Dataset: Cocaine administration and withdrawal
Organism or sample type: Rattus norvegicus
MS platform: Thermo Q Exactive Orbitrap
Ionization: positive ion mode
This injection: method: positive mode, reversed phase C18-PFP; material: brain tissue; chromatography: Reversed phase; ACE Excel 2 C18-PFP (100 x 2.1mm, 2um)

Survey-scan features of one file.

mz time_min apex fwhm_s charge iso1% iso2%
97.0 0.51 4.1e4 10 - - -
308.2 0.53 6.3e4 3 - - -
415.7 0.54 6.1e4 3 - - -
254.9 0.54 5.1e4 4 - - -
436.8 0.54 3.6e4 2 - - -
263.9 0.54 3.0e4 4 - - -
268.8 0.54 2.9e4 6 - - -
319.9 0.54 2.8e4 4 - - -
485.4 0.54 2.8e4 3 - - -
472.4 0.54 2.8e4 3 - - -
190.3 0.54 2.7e4 4 - - -
282.9 0.54 2.6e4 4 - - -
252.2 0.54 2.4e4 4 - - -
528.6 0.54 2.2e4 1 - - -
400.4 0.55 6.3e4 3 - - -
304.8 0.55 5.1e4 4 - - -
332.6 0.55 4.9e4 3 1 37 -
306.5 0.55 3.3e4 3 - - -
584.0 0.55 3.0e4 3 - - -
496.7 0.55 2.8e4 3 - - -
565.2 0.55 2.7e4 4 - - -
430.2 0.55 2.6e4 4 - - -
449.2 0.55 2.4e4 3 - - -
403.5 0.55 2.3e4 3 - - -
247.9 0.55 7.0e4 4 - - -
262.8 0.55 6.2e4 4 - - -
184.2 0.55 6.0e4 3 - - -
260.9 0.55 4.8e4 7 - - -
161.1 0.55 4.7e4 6 - - -
530.2 0.55 4.5e4 3 - - -
205.1 0.55 4.3e4 7 - - -
142.7 0.55 4.3e4 3 - - -
432.7 0.55 4.2e4 1 - - -
430.7 0.55 3.8e4 2 - - -
399.9 0.55 3.3e4 4 - - -
621.0 0.55 3.2e4 2 - - -
486.0 0.55 3.1e4 2 - - -
545.4 0.55 3.1e4 3 - - -
467.8 0.55 2.9e4 3 - - -
733.0 0.55 2.8e4 4 - - -
431.4 0.55 2.7e4 4 - - -
330.6 0.55 2.7e4 3 - - -
574.9 0.55 2.7e4 4 - - -
192.1 0.55 2.5e4 3 - - -
661.3 0.55 2.5e4 3 - - -
665.5 0.55 2.3e4 2 - - -
614.3 0.55 2.2e4 3 - - -
248.8 0.56 1.0e5 4 - - -
194.8 0.56 1.0e5 4 - - -
134.1 0.56 8.1e4 4 - - -
251.1 0.56 6.3e4 4 - - -
416.6 0.56 5.4e4 3 - - -
402.4 0.56 5.1e4 3 - - -
444.6 0.56 4.2e4 3 - - -
473.6 0.56 4.0e4 2 1 45 -
446.6 0.56 3.8e4 4 1 42 -
231.1 0.56 3.5e4 4 - - -
414.8 0.56 3.1e4 3 - - -
458.3 0.56 3.1e4 2 - - -
466.8 0.56 2.9e4 3 - - -
634.4 0.56 2.9e4 3 - - -
417.5 0.56 2.8e4 3 - - -
439.9 0.56 2.7e4 2 - - -
538.0 0.56 2.5e4 2 - - -
261.8 0.56 2.5e4 3 - - -
381.1 0.56 2.4e4 4 - - -
376.2 0.56 2.4e4 2 - - -
329.9 0.56 2.4e4 3 - - -
477.9 0.56 2.2e4 2 - - -
536.0 0.57 3.9e4 2 - - -
249.9 0.57 3.8e4 4 - - -
543.4 0.57 3.4e4 4 - - -
550.5 0.57 3.2e4 2 - - -
206.3 0.57 3.2e4 3 - - -
481.1 0.57 3.1e4 3 - - -
514.2 0.57 2.8e4 5 - - -
516.2 0.57 2.8e4 4 - - -
704.6 0.57 2.5e4 2 - - -
801.9 0.57 2.5e4 4 - - -
348.7 0.57 2.4e4 4 - - -
701.8 0.57 2.3e4 5 - - -
265.1 0.57 6.3e4 4 - - -
304.0 0.57 4.8e4 2 - - -
236.9 0.57 4.5e4 5 - - -
501.0 0.57 2.7e4 4 - - -
158.6 0.57 2.7e4 2 - - -
460.1 0.57 2.6e4 6 - - -
302.9 0.57 2.3e4 4 - - -
215.2 0.58 5.3e4 2 - - -
528.0 0.58 3.6e4 4 - - -
445.5 0.58 3.6e4 4 - - -
599.2 0.58 3.0e4 3 - - -
309.3 0.58 2.4e4 3 - - -
560.7 0.58 2.4e4 6 - - -
286.9 0.58 2.4e4 4 - - -
301.9 0.58 2.2e4 3 - - -
470.8 0.58 2.2e4 3 - - -
289.1 0.59 2.4e4 3 - - -
472.7 0.60 3.7e4 3 - - -
388.9 0.60 3.5e4 2 - - -
